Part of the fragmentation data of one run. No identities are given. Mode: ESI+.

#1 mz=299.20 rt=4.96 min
mz_values = [81.0704, 189.1274, 299.2000, 201.1274, 175.1115, 229.1225, 217.1221, 95.0859, 253.1952, 239.1424, 211.1119, 109.1016, 219.1377, 215.1432]
intensity_values = [10000, 5415, 4980, 3740, 3430, 2363, 1919, 1841, 1726, 1464, 1381, 1354, 1284, 1251]

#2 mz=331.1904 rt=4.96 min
mz_values = [313.1794, 247.0964, 271.1330, 95.0859, 257.1172, 285.1841, 331.1893, 219.1015, 123.1169, 231.1016, 69.0705, 243.1373, 109.1013, 221.0799]
intensity_values = [10000, 9312, 6196, 5747, 5186, 4761, 4431, 4160, 3745, 3149, 2761, 2683, 2566, 2439]

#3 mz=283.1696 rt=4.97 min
mz_values = [241.1223, 171.0806, 223.1119, 240.1147, 242.1257, 213.1275, 283.1694, 208.0882, 197.0965, 199.1118]
intensity_values = [10000, 5840, 2805, 2056, 972, 825, 703, 580, 486, 461]

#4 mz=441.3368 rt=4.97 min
mz_values = [133.1014, 95.0861, 109.1016, 107.0860, 121.1015, 161.1326, 135.1170, 147.1171, 119.0858, 81.0705, 173.1331, 159.1170, 187.1483, 145.1013]
intensity_values = [10000, 6909, 6196, 5347, 5273, 4709, 4414, 4202, 4036, 3997, 3704, 3643, 3633, 3330]

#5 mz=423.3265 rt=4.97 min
mz_values = [95.0860, 121.1015, 107.0860, 109.1016, 145.1013, 159.1170, 187.1483, 147.1169, 161.1326, 119.0859, 133.1015, 199.1483, 135.1170, 81.0704]
intensity_values = [10000, 9795, 8950, 8237, 8154, 7666, 7305, 7134, 6978, 6841, 6841, 6143, 5986, 5317]

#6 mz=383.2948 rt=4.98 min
mz_values = [163.1118, 145.1013, 119.0858, 383.2940, 95.0860, 177.1275, 109.1015, 135.1169, 121.1015, 107.0859, 159.1169, 133.1013, 81.0704, 137.0962]
intensity_values = [10000, 4324, 3203, 3123, 2959, 2822, 2510, 2457, 2423, 2385, 2279, 2250, 2074, 2029]

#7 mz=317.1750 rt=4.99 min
mz_values = [317.1749, 189.0912, 109.1015, 175.0755, 271.1694, 201.0911, 147.0806, 95.0860, 149.0597, 163.0755, 121.1015, 229.1587, 299.1646, 215.1069]
intensity_values = [10000, 2465, 1781, 1578, 1177, 1152, 874, 620, 598, 546, 457, 422, 381, 364]

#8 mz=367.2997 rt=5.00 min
mz_values = [177.1274, 135.1169, 191.1795, 159.1169, 95.0860, 149.1325, 121.1015, 81.0704, 119.0858, 107.0859, 93.0703, 133.1014, 163.1117, 145.1012]
intensity_values = [10000, 8325, 7837, 7793, 6777, 6279, 6167, 6157, 5991, 5654, 5571, 5293, 5078, 4910]

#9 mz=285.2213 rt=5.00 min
mz_values = [189.1274, 175.1118, 147.0805, 190.1308, 201.1274]
intensity_values = [10000, 2087, 1012, 842, 754]

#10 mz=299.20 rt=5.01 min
mz_values = [229.1225, 83.0861, 171.0805, 55.0550, 59.0499, 243.1382, 230.1259, 299.2009, 281.1903, 241.1590, 271.2057, 95.0859, 185.0958, 199.1122]
intensity_values = [10000, 4280, 3171, 2842, 1490, 1450, 1094, 1082, 730, 663, 492, 488, 458, 410]

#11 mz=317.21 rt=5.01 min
mz_values = [205.1225, 189.0912, 163.0755, 109.1016, 175.0756, 191.1069, 165.0912, 271.1697, 95.0860, 201.0914, 149.0599, 257.1538, 147.0806, 81.0705]
intensity_values = [10000, 9868, 9082, 6902, 6547, 4917, 4334, 4227, 4181, 4154, 3737, 3315, 3143, 2711]

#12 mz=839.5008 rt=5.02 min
mz_values = [839.5004, 518.2955, 811.5057, 632.3746, 601.3316, 645.3974, 573.3375, 712.4373, 519.2980, 812.5065, 627.3848, 633.3781, 646.4040, 472.2906]
intensity_values = [10000, 4492, 2600, 2549, 1227, 1104, 1070, 1016, 963, 805, 708, 587, 392, 354]

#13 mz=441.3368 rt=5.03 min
mz_values = [95.0860, 121.1015, 109.1017, 107.0859, 135.1171, 133.1016, 159.1171, 147.1171, 187.1485, 119.0859, 81.0705, 173.1327, 145.1014, 161.1325]
intensity_values = [10000, 8535, 7739, 7280, 6938, 6470, 6333, 5806, 5747, 5645, 5322, 4944, 4778, 4578]

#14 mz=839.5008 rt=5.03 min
mz_values = [839.5008, 518.2958, 812.5088, 632.3750, 519.2980, 811.5062, 633.3772, 601.3299, 573.3372, 645.3967, 712.4390, 602.3340, 713.4399, 646.3974]
intensity_values = [10000, 7202, 3357, 3262, 2773, 2517, 2059, 1763, 1533, 1503, 1302, 1161, 1079, 1022]

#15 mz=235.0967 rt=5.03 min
mz_values = [235.0967, 189.0912, 217.0861, 191.1070, 173.0962, 176.0833, 159.0806, 193.0858, 131.0858, 163.1120, 220.0728, 135.0805, 161.0959, 190.0951]
intensity_values = [10000, 3318, 1827, 1112, 992, 739, 714, 543, 533, 462, 446, 352, 346, 338]

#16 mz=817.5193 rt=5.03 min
mz_values = [100.1126, 308.1970, 256.1658, 407.2660, 336.1917, 128.1073]
intensity_values = [10000, 1157, 1138, 1101, 640, 405]

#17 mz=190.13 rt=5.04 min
mz_values = [147.0806, 190.1310, 148.0839, 157.0763]
intensity_values = [10000, 3661, 2329, 1139]

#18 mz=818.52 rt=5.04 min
mz_values = [100.1126, 308.1970, 256.1657, 407.2663, 101.1158, 336.1911, 128.1072]
intensity_values = [10000, 1141, 1071, 975, 746, 537, 457]

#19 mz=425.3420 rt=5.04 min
mz_values = [95.0861, 135.1171, 121.1016, 107.0861, 109.1017, 81.0705, 147.1171, 133.1015, 149.1328, 161.1328, 191.1796, 119.0859, 159.1170, 137.1329]
intensity_values = [10000, 7700, 7256, 6997, 6860, 6245, 5786, 5752, 5640, 5562, 5527, 5459, 5210, 4631]

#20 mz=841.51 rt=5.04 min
mz_values = [841.5070, 519.2986, 518.2956, 812.5087, 633.3777, 813.5130, 713.4415, 646.3973, 574.3417, 520.3010, 602.3356, 634.3824, 628.3889, 632.3765]
intensity_values = [10000, 6753, 4857, 4388, 3398, 2198, 2188, 1959, 1932, 1793, 1771, 1166, 1100, 983]

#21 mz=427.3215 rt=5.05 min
mz_values = [133.1015, 161.1329, 121.1016, 95.0861, 208.1335, 107.0860, 147.1170, 109.1017, 187.1485, 135.1171, 81.0704, 201.1642, 119.0859, 145.1015]
intensity_values = [10000, 6348, 5039, 4409, 4128, 4036, 3970, 3821, 3181, 3064, 2932, 2874, 2744, 2559]

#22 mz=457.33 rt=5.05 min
mz_values = [95.0860, 121.1015, 135.1170, 97.0653, 109.1016, 107.0858, 81.0704, 119.0858, 123.1171, 149.1327, 411.2874, 147.1169, 161.1326, 133.1014]
intensity_values = [10000, 7051, 6997, 6919, 6831, 5444, 5386, 4697, 4294, 4209, 3916, 3887, 3811, 3623]

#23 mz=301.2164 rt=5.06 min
mz_values = [175.1120, 189.1276, 201.1277, 95.0861, 301.2164, 109.1017, 255.2114, 187.1120, 227.1434, 287.2013, 199.1120, 259.2063, 241.1591, 283.2060]
intensity_values = [10000, 5352, 3005, 2898, 2544, 2473, 2153, 2109, 2076, 1832, 1633, 1593, 1562, 1548]

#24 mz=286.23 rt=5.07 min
mz_values = [189.1277, 175.1120, 190.1310, 147.0806, 201.1276]
intensity_values = [10000, 2278, 2267, 1124, 842]

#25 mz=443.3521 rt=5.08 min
mz_values = [95.0860, 137.1325, 81.0704, 109.1015, 175.1482, 189.1639, 135.1171, 123.1171, 121.1014, 107.0859, 191.1795, 149.1326, 133.1013, 163.1482]
intensity_values = [10000, 6743, 6230, 5142, 4819, 4338, 3748, 3672, 3337, 3215, 2971, 2805, 2747, 2512]

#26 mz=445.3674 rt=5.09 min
mz_values = [95.0860, 109.1016, 135.1169, 121.1014, 191.1794, 161.1326, 81.0705, 107.0859, 175.1483, 147.1169, 119.0858, 201.1641, 189.1639, 163.1482]
intensity_values = [10000, 5933, 5928, 5635, 5596, 5488, 5342, 5044, 4802, 4709, 4685, 4678, 4397, 4019]

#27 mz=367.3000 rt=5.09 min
mz_values = [177.1275, 191.1796, 135.1170, 159.1169, 95.0860, 149.1327, 121.1014, 81.0704, 93.0704, 119.0858, 107.0859, 145.1013, 133.1014, 163.1119]
intensity_values = [10000, 7993, 7578, 7212, 6968, 6304, 6221, 5786, 5630, 5591, 5498, 5312, 4739, 4695]

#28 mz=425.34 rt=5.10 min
mz_values = [95.0860, 147.1170, 161.1324, 135.1170, 133.1014, 107.0859, 109.1016, 81.0704, 121.1014, 159.1170, 189.1639, 149.1327, 191.1797, 119.0859]
intensity_values = [10000, 7515, 7446, 7197, 6807, 6738, 6123, 6064, 5791, 5410, 5327, 5078, 4771, 4612]

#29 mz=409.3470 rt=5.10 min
mz_values = [95.0860, 81.0704, 109.1015, 107.0859, 121.1014, 201.1638, 161.1325, 135.1169, 119.0858, 159.1169, 145.1013, 191.1795, 123.1170, 147.1169]
intensity_values = [10000, 6685, 6089, 5835, 5146, 4910, 4675, 4670, 4380, 4290, 4180, 4141, 3989, 3972]

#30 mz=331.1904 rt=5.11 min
mz_values = [205.0860, 187.0754, 95.0860, 191.0703, 109.1015, 206.0893, 219.1015, 245.1171]
intensity_values = [10000, 2120, 1858, 1476, 1041, 906, 827, 802]

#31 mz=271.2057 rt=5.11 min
mz_values = [189.1275, 201.1275, 147.0805, 190.1308, 202.1308, 175.1118, 159.0805]
intensity_values = [10000, 6914, 1219, 948, 746, 670, 520]

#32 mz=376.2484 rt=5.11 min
mz_values = [205.0860, 95.0861, 109.1017, 245.1178, 219.1023, 107.0858, 301.1817, 206.0894, 98.0963]
intensity_values = [10000, 1980, 1702, 837, 778, 517, 497, 436, 412]

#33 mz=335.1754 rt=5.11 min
mz_values = [227.1180, 335.1755, 186.0914, 228.1213]
intensity_values = [10000, 3477, 2104, 955]

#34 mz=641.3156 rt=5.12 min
mz_values = [641.3157, 556.2630, 468.2098, 324.1418, 280.1305, 369.1783, 583.2733, 570.2787, 508.2804, 485.2257, 210.0739, 557.2659, 258.1491, 512.2375]
intensity_values = [10000, 6411, 3752, 3362, 3289, 3193, 2576, 2297, 2183, 1606, 1170, 939, 847, 770]

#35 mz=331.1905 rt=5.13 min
mz_values = [205.0862, 206.0894, 187.0755, 95.0860, 191.0704, 109.1016, 219.1018, 245.1175, 188.0788]
intensity_values = [10000, 2388, 2324, 1924, 1558, 1074, 812, 734, 476]

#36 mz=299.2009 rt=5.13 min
mz_values = [229.1225, 83.0861, 55.0550, 189.1277, 187.0756, 257.1534, 299.2009, 201.1276, 243.1387, 230.1261, 239.1429, 201.0905]
intensity_values = [10000, 3730, 2937, 2693, 2108, 1317, 1260, 1244, 1127, 839, 629, 540]

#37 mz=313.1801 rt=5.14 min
mz_values = [205.0861, 187.0754, 243.1015, 95.0860, 109.1016, 83.0861, 191.0703, 313.1794, 225.0910, 55.0550, 257.1176, 256.1455, 206.0894, 177.0546]
intensity_values = [10000, 3708, 3225, 1814, 1636, 1455, 1411, 1379, 1365, 950, 945, 769, 768, 675]

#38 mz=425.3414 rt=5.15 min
mz_values = [425.3420, 95.0860, 133.1012, 109.1015, 81.0704, 121.1015, 135.1169, 123.1170, 189.1639, 107.0859, 147.1169, 149.1325, 205.1587, 161.1324]
intensity_values = [10000, 9697, 7798, 6816, 6162, 6025, 5845, 5674, 5664, 5430, 5352, 5166, 4844, 4727]

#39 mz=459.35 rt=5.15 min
mz_values = [95.0860, 109.1015, 137.1325, 121.1013, 81.0704, 135.1169, 147.1169, 107.0858, 133.1013, 123.1170, 161.1327, 119.0857, 175.1484, 187.1481]
intensity_values = [10000, 6416, 5151, 5112, 4514, 4321, 4033, 3992, 3865, 3481, 3452, 3416, 3286, 3188]

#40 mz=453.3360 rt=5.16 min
mz_values = [95.0860, 121.1014, 199.1481, 135.1169, 109.1015, 107.0859, 119.0858, 133.1014, 185.1325, 189.1638, 147.1169, 187.1481, 145.1013, 161.1326]
intensity_values = [10000, 6992, 6587, 6143, 6138, 6006, 5532, 5229, 5015, 4807, 4797, 4600, 4314, 4106]

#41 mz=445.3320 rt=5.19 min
mz_values = [95.0861, 135.1171, 191.1796, 81.0705, 109.1016, 121.1016, 399.3262, 427.3196, 107.0859, 149.1328, 123.1170, 137.1327, 189.1646, 161.1329]
intensity_values = [10000, 9165, 7358, 7192, 6587, 6143, 5718, 4507, 4485, 4290, 4194, 3889, 3816, 3760]

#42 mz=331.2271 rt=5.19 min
mz_values = [205.1225, 219.1381, 231.1382, 95.0860, 179.1067, 163.0755, 109.1015, 177.0914, 217.1225, 81.0704, 206.1260, 239.1430, 220.1414, 245.1540]
intensity_values = [10000, 8521, 5132, 2479, 2201, 2063, 1068, 1058, 1039, 963, 912, 878, 829, 827]

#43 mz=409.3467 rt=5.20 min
mz_values = [95.0860, 81.0704, 137.1326, 109.1015, 123.1170, 135.1170, 69.0705, 107.0859, 187.1481, 121.1015, 161.1326, 201.1639, 119.0859, 145.1012]
intensity_values = [10000, 7129, 6885, 4700, 4031, 3762, 3628, 3533, 3132, 2939, 2683, 2507, 2490, 2466]

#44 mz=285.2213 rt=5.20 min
mz_values = [285.2211, 163.1118, 189.1275, 201.1275, 267.2108, 59.0499, 123.1171, 171.1169, 121.0651, 175.1121, 252.1874, 229.1588, 157.1011, 97.1016]
intensity_values = [10000, 9316, 8491, 5830, 4209, 3882, 3000, 2832, 2456, 2253, 2236, 2113, 2076, 2013]

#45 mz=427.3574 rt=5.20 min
mz_values = [95.0860, 81.0705, 137.1327, 109.1016, 135.1171, 121.1015, 149.1326, 107.0860, 123.1171, 97.0653, 161.1326, 205.1590, 147.1170, 133.1015]
intensity_values = [10000, 7158, 6855, 5728, 4302, 4180, 3679, 3577, 3540, 2759, 2727, 2537, 2401, 2344]

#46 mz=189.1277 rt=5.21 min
mz_values = [189.1276, 59.0499, 131.0858, 171.1170, 174.1041, 147.1170, 145.1014, 133.1013, 119.0858, 147.0807, 105.0703, 95.0859, 132.0891]
intensity_values = [10000, 6626, 3606, 1602, 839, 793, 629, 564, 547, 443, 325, 273, 270]

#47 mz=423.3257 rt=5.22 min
mz_values = [95.0859, 109.1014, 107.0858, 133.1011, 121.1013, 135.1167, 147.1167, 119.0856, 161.1323, 187.1479, 201.1637, 173.1323, 159.1166, 189.1636]
intensity_values = [10000, 9219, 8735, 8032, 7798, 7529, 7329, 7153, 6323, 5806, 5762, 5430, 5425, 5303]

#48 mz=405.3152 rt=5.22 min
mz_values = [405.3121, 133.1012, 107.0858, 95.0858, 109.1014, 159.1167, 119.0855, 173.1322, 147.1166, 185.1322, 187.1479, 201.1636, 121.1012, 161.1321]
intensity_values = [10000, 8359, 6904, 6650, 6436, 6235, 5908, 5605, 5566, 5234, 5220, 5190, 5117, 4785]

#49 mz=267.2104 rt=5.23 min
mz_values = [267.2107, 197.1326, 211.1481, 155.0855, 183.1168, 107.0859, 225.1635, 169.1011, 171.1166, 252.1874, 185.1326, 157.1015, 133.1014, 69.0706]
intensity_values = [10000, 2255, 1300, 1272, 1157, 1011, 922, 917, 782, 615, 585, 572, 531, 520]

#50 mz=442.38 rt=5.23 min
mz_values = [95.0860, 121.1014, 135.1169, 107.0859, 109.1016, 133.1013, 189.1639, 177.1638, 123.1170, 163.1481, 119.0859, 81.0704, 215.1796, 147.1169]
intensity_values = [10000, 9272, 9160, 9092, 7949, 6807, 6641, 6177, 5869, 5566, 5269, 5054, 4846, 4509]

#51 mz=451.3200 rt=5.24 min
mz_values = [405.3153, 107.0857, 147.1166, 119.0857, 215.1790, 121.1013, 133.1011, 187.1476, 95.0859, 185.1325, 173.1326, 161.1322, 201.1637, 109.1012]
intensity_values = [10000, 7520, 7349, 7334, 7236, 7095, 6934, 6738, 6401, 6382, 6118, 5947, 5400, 5215]

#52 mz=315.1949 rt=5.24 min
mz_values = [269.1897, 227.1428, 149.0961, 175.1116, 171.0804, 315.1957, 189.1271, 213.1276, 270.1927, 255.1378, 64.0657, 95.0859, 199.1113, 228.1456]
intensity_values = [10000, 7593, 5508, 4875, 3503, 1957, 1635, 1591, 1453, 1192, 1187, 1052, 857, 854]

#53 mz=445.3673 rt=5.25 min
mz_values = [219.1745, 203.1795, 427.3584, 191.1796, 95.0860, 135.1170, 191.1432, 121.1015, 109.1015, 113.0964, 107.0859, 147.1169, 119.0858, 133.1013]
intensity_values = [10000, 7300, 6416, 5376, 4912, 4565, 4558, 3872, 3716, 3706, 3560, 2820, 2791, 2791]

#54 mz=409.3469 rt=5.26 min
mz_values = [95.0860, 137.1326, 81.0704, 109.1015, 69.0705, 123.1170, 135.1169, 107.0859, 121.1015, 147.1169, 187.1480, 149.1326, 159.1168, 409.3477]
intensity_values = [10000, 8862, 7700, 5239, 4182, 3718, 2898, 2812, 2651, 2627, 2598, 2463, 2328, 2268]

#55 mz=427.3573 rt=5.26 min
mz_values = [95.0860, 81.0705, 137.1326, 109.1016, 123.1172, 135.1170, 107.0859, 121.1015, 149.1325, 133.1014, 161.1325, 97.0652, 189.1642, 69.0705]
intensity_values = [10000, 8228, 7598, 5396, 4390, 4062, 3828, 3782, 3225, 2778, 2549, 2544, 2318, 2280]

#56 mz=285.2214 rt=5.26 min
mz_values = [189.1275, 201.1274, 175.1118, 147.0806, 285.2205, 190.1309, 203.1431, 97.1016, 187.1119, 64.0409, 163.1118, 133.0648, 69.0705, 215.1433]
intensity_values = [10000, 3059, 2942, 1288, 942, 868, 868, 740, 676, 598, 551, 542, 499, 495]

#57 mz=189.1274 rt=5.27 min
mz_values = [189.1274, 147.0804, 133.1012, 119.0857, 157.0762, 148.0838, 59.0499, 147.1168, 105.0704, 95.0859, 131.0855]
intensity_values = [10000, 7993, 837, 781, 722, 559, 533, 523, 419, 410, 331]

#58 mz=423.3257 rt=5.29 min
mz_values = [95.0860, 201.1274, 423.3239, 109.1015, 107.0859, 203.1431, 121.1014, 135.1169, 119.0857, 173.1326, 133.1013, 159.1169, 147.1168, 81.0704]
intensity_values = [10000, 8130, 7959, 7759, 7715, 7402, 7144, 6587, 6426, 6147, 5991, 5620, 5508, 5449]

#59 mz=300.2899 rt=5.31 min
mz_values = [300.2895, 104.0709, 58.0658, 57.0706, 71.0861, 85.1016, 69.0706, 283.2053, 95.0858]
intensity_values = [10000, 6108, 3730, 1775, 1306, 728, 344, 285, 280]

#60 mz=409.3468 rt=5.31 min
mz_values = [95.0859, 137.1325, 81.0704, 187.1481, 109.1015, 107.0858, 135.1168, 121.1013, 123.1170, 119.0856, 161.1326, 149.1324, 201.1637, 133.1012]
intensity_values = [10000, 6929, 6826, 4958, 4836, 3206, 3096, 3088, 3079, 2659, 2491, 2471, 2351, 2347]

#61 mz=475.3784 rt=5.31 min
mz_values = [123.1171, 95.0860, 109.1016, 217.1588, 135.1169, 121.1015, 133.1013, 147.1169, 135.0807, 107.0859, 203.1795, 149.1326, 81.0705, 149.0963]
intensity_values = [10000, 8574, 6846, 5986, 4922, 4219, 3801, 3328, 3118, 3108, 3027, 2996, 2766, 2754]

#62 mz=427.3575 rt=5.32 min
mz_values = [95.0859, 81.0704, 109.1015, 121.1014, 135.1169, 107.0859, 137.1326, 191.1795, 123.1171, 147.1168, 133.1013, 149.1323, 161.1325, 119.0857]
intensity_values = [10000, 6050, 5210, 5044, 4961, 4434, 4275, 3950, 3801, 3752, 3486, 3394, 3386, 3369]

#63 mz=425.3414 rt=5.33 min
mz_values = [95.0860, 161.1326, 81.0704, 109.1015, 133.1013, 121.1014, 147.1168, 135.1169, 137.1325, 107.0859, 119.0858, 189.1638, 123.1171, 159.1169]
intensity_values = [10000, 8071, 7368, 7202, 6626, 6328, 5864, 5859, 5386, 4998, 4709, 4539, 4141, 4028]

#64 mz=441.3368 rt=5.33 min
mz_values = [95.0859, 109.1015, 121.1014, 107.0858, 135.1167, 81.0704, 133.1012, 119.0857, 147.1168, 123.1169, 149.1324, 189.1641, 145.1013, 191.1790]
intensity_values = [10000, 6479, 6274, 5884, 5742, 5737, 5073, 4312, 4221, 3826, 3784, 3745, 3638, 3630]

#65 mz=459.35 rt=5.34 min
mz_values = [191.1794, 423.3255, 459.3447, 95.0859, 135.1169, 121.1014, 109.1015, 189.1640, 107.0858, 119.0857, 149.1325, 81.0704, 133.1013, 137.1326]
intensity_values = [10000, 7886, 6963, 5327, 5166, 4734, 3831, 3237, 3218, 2947, 2905, 2739, 2556, 2539]

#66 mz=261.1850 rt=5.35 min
mz_values = [123.0444, 123.1171, 261.1851, 215.1798, 124.1204, 124.0476, 81.0705]
intensity_values = [10000, 7681, 3074, 772, 550, 523, 435]

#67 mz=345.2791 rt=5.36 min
mz_values = [123.0443, 149.0598, 163.0754, 81.0704, 69.0705, 83.0861, 95.0860, 67.0549, 55.0550, 137.0598, 124.0476]
intensity_values = [10000, 3726, 1193, 989, 699, 675, 634, 583, 552, 495, 423]

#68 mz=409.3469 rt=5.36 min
mz_values = [95.0860, 81.0705, 149.1326, 121.1015, 137.1327, 135.1170, 163.1482, 107.0859, 109.1016, 147.1170, 187.1483, 161.1327, 201.1638, 189.1637]
intensity_values = [10000, 6416, 5601, 5396, 5269, 4883, 4739, 4666, 4575, 3977, 3923, 3594, 3330, 3315]

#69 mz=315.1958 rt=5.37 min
mz_values = [315.1957, 297.1851, 279.1744, 123.1170, 173.0599, 223.1119, 201.0913, 69.0706, 209.0961, 213.0912, 211.1121, 173.0963, 227.1072, 237.1277]
intensity_values = [10000, 6196, 5688, 2930, 2812, 2769, 2578, 2482, 2289, 2236, 2085, 1853, 1804, 1630]

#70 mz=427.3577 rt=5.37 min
mz_values = [95.0859, 121.1014, 135.1169, 109.1015, 81.0704, 107.0859, 133.1012, 147.1170, 177.1641, 119.0858, 161.1325, 123.1171, 175.1484, 93.0703]
intensity_values = [10000, 7266, 6807, 6694, 6611, 6445, 4961, 4546, 4424, 4319, 3911, 3521, 3457, 3274]

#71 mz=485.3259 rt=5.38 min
mz_values = [189.1641, 175.1483, 95.0860, 439.3206, 217.1584, 421.3105, 187.1484, 107.0860, 121.1014, 119.0855, 485.3248, 109.1016, 203.1438, 133.1013]
intensity_values = [10000, 9492, 8579, 8335, 8179, 8169, 7427, 6787, 6411, 6104, 6079, 6045, 5996, 5854]

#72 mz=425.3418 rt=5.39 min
mz_values = [161.1325, 95.0860, 121.1014, 147.1169, 133.1013, 109.1015, 81.0704, 135.1169, 107.0859, 191.1794, 189.1637, 119.0858, 149.1325, 175.1482]
intensity_values = [10000, 9595, 7500, 7446, 7319, 6514, 6479, 6431, 6240, 5298, 5068, 4995, 4771, 4480]

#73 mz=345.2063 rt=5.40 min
mz_values = [345.2062, 257.1536, 217.1224, 299.2006, 201.0912, 123.0443, 243.1378, 303.1592, 149.0599, 258.1573, 242.1306, 64.0965, 256.1460, 177.0912]
intensity_values = [10000, 4502, 1542, 1539, 1501, 1489, 1454, 1246, 640, 522, 496, 484, 457, 449]

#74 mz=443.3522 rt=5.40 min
mz_values = [95.0860, 135.1170, 121.1015, 107.0860, 161.1328, 81.0704, 109.1016, 147.1171, 191.1797, 133.1013, 163.1484, 123.1170, 189.1641, 119.0859]
intensity_values = [10000, 6963, 6587, 6470, 6191, 5610, 5444, 5142, 5107, 4729, 4509, 4111, 4023, 3945]

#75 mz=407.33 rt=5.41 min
mz_values = [95.0860, 107.0859, 109.1016, 121.1015, 187.1481, 135.1170, 81.0705, 159.1170, 119.0858, 173.1328, 133.1014, 147.1170, 149.1326, 161.1327]
intensity_values = [10000, 7798, 7661, 7178, 6582, 6411, 6338, 6152, 6147, 5791, 5698, 5483, 5215, 5107]

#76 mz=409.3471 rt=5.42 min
mz_values = [95.0860, 109.1015, 81.0704, 107.0859, 121.1014, 135.1170, 149.1326, 161.1326, 189.1639, 133.1013, 119.0858, 163.1482, 123.1170, 187.1483]
intensity_values = [10000, 7954, 7114, 7007, 6260, 5723, 5142, 5015, 4531, 4424, 4265, 4246, 4214, 4143]

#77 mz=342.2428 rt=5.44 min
mz_values = [342.2427, 204.1020, 123.1171, 220.1333, 205.1055, 194.1177, 149.1325]
intensity_values = [10000, 7788, 1853, 792, 541, 433, 347]

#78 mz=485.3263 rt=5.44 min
mz_values = [467.3160, 421.3111, 175.1484, 95.0860, 149.1326, 187.1483, 64.0681, 189.1639, 449.3066, 121.1016, 403.2991, 119.0859, 107.0858, 191.1431]
intensity_values = [10000, 7793, 6719, 5420, 4031, 3982, 3606, 3606, 3025, 2957, 2808, 2749, 2715, 2551]

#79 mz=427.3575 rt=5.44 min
mz_values = [201.1640, 187.1482, 95.0860, 109.1016, 107.0859, 135.1171, 81.0705, 121.1015, 161.1326, 119.0858, 133.1013, 189.1638, 159.1171, 147.1170]
intensity_values = [10000, 9395, 9380, 7524, 7344, 7139, 7021, 6226, 5522, 4834, 4771, 4478, 4377, 4341]

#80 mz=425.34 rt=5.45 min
mz_values = [95.0860, 109.1016, 81.0705, 135.1170, 121.1015, 161.1326, 107.0860, 133.1014, 147.1171, 119.0858, 123.1171, 189.1640, 149.1328, 175.1484]
intensity_values = [10000, 7700, 6831, 6616, 6421, 6323, 6289, 5942, 5068, 4922, 4429, 4153, 3794, 3679]

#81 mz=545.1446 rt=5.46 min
mz_values = [459.1075, 487.1022, 471.1069, 445.0915, 427.0812, 460.1118, 456.0830, 470.0996, 429.0988, 441.0981, 444.0842, 488.1060, 428.0867, 414.0731]
intensity_values = [10000, 6211, 4106, 3171, 2595, 2529, 2230, 2211, 2202, 1619, 1278, 1152, 1100, 990]

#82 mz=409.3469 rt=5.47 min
mz_values = [95.0860, 201.1639, 81.0705, 187.1483, 109.1016, 107.0859, 135.1171, 121.1016, 149.1326, 147.1171, 119.0859, 175.1484, 161.1329, 133.1014]
intensity_values = [10000, 8560, 6494, 6230, 6221, 5767, 5303, 4966, 4346, 4324, 4226, 3989, 3909, 3813]

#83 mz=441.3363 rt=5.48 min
mz_values = [95.0860, 135.1169, 189.1640, 161.1326, 109.1015, 121.1013, 159.1168, 107.0859, 119.0857, 133.1013, 173.1324, 147.1171, 81.0704, 441.3316]
intensity_values = [10000, 8911, 8218, 7959, 7827, 7612, 6685, 6636, 6128, 6025, 5405, 5366, 5273, 4971]

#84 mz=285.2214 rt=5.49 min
mz_values = [159.1168, 173.1325, 189.1274, 95.0860, 185.1326, 175.1119, 145.1012, 197.1327, 285.2206, 169.1011, 81.0704, 183.1168, 267.2108, 131.0857]
intensity_values = [10000, 7485, 7256, 3877, 3672, 3381, 2800, 2681, 2549, 2422, 2379, 2350, 2343, 2281]

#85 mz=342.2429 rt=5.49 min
mz_values = [342.2427, 204.1019, 123.1170, 220.1331, 205.1053, 282.2792, 194.1178, 149.1322, 81.0703]
intensity_values = [10000, 8760, 1947, 799, 648, 547, 464, 416, 374]

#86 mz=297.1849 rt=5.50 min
mz_values = [227.1066, 297.1850, 83.0861, 241.1224, 55.0550, 228.1099]
intensity_values = [10000, 3083, 2776, 2288, 1979, 953]

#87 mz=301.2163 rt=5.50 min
mz_values = [165.0913, 123.1171, 175.0755, 163.0754, 301.2163, 205.1224, 259.1691, 217.1224, 149.1326, 177.0909, 203.1066, 231.1385, 189.0901, 109.1019]
intensity_values = [10000, 6714, 6504, 6108, 5747, 4875, 3921, 3818, 2913, 2610, 2561, 2380, 2070, 1892]

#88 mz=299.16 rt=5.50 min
mz_values = [256.1095, 299.1642, 239.1068, 267.1380, 257.1159, 229.1223, 228.1139, 211.1120, 123.1171, 253.1948, 284.1410, 143.0491]
intensity_values = [10000, 5039, 3206, 3125, 3049, 1860, 1689, 1191, 717, 574, 549, 531]

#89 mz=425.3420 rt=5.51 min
mz_values = [95.0860, 81.0705, 119.0858, 105.0703, 109.1017, 121.1014, 107.0859, 175.1483, 135.1169, 189.1639, 133.1015, 147.1169, 137.1326, 161.1326]
intensity_values = [10000, 6812, 6548, 6489, 6479, 6348, 5830, 5771, 5718, 5625, 5303, 4697, 4609, 4478]

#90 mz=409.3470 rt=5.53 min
mz_values = [95.0861, 163.1484, 149.1327, 81.0705, 107.0860, 121.1016, 147.1170, 109.1016, 135.1171, 187.1485, 137.1327, 255.2110, 409.3479, 119.0859]
intensity_values = [10000, 9009, 7900, 6665, 5605, 5112, 5039, 4990, 4915, 4619, 4343, 4299, 4226, 4133]

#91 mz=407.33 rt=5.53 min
mz_values = [95.0861, 187.1483, 407.3317, 199.1483, 107.0859, 189.1640, 121.1015, 81.0705, 109.1016, 135.1171, 119.0859, 149.1328, 159.1171, 145.1014]
intensity_values = [10000, 9009, 8110, 6465, 6445, 6396, 5820, 5728, 5342, 5322, 5234, 4834, 4592, 4587]

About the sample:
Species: Euphorbiaceae
Instrument: Q-Exactive Plus
Preparation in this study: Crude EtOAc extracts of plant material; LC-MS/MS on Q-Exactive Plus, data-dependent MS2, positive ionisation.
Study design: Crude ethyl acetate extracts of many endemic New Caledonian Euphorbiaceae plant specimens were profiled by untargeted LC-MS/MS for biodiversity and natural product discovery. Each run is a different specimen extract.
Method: Q-Exactive Plus, ddMS2, positive mode
Extract: ethyl acetate
Setting: New Caledonia
Material: plant crude extract
Dataset: New Caledonian Euphorbiaceae part2
Accession: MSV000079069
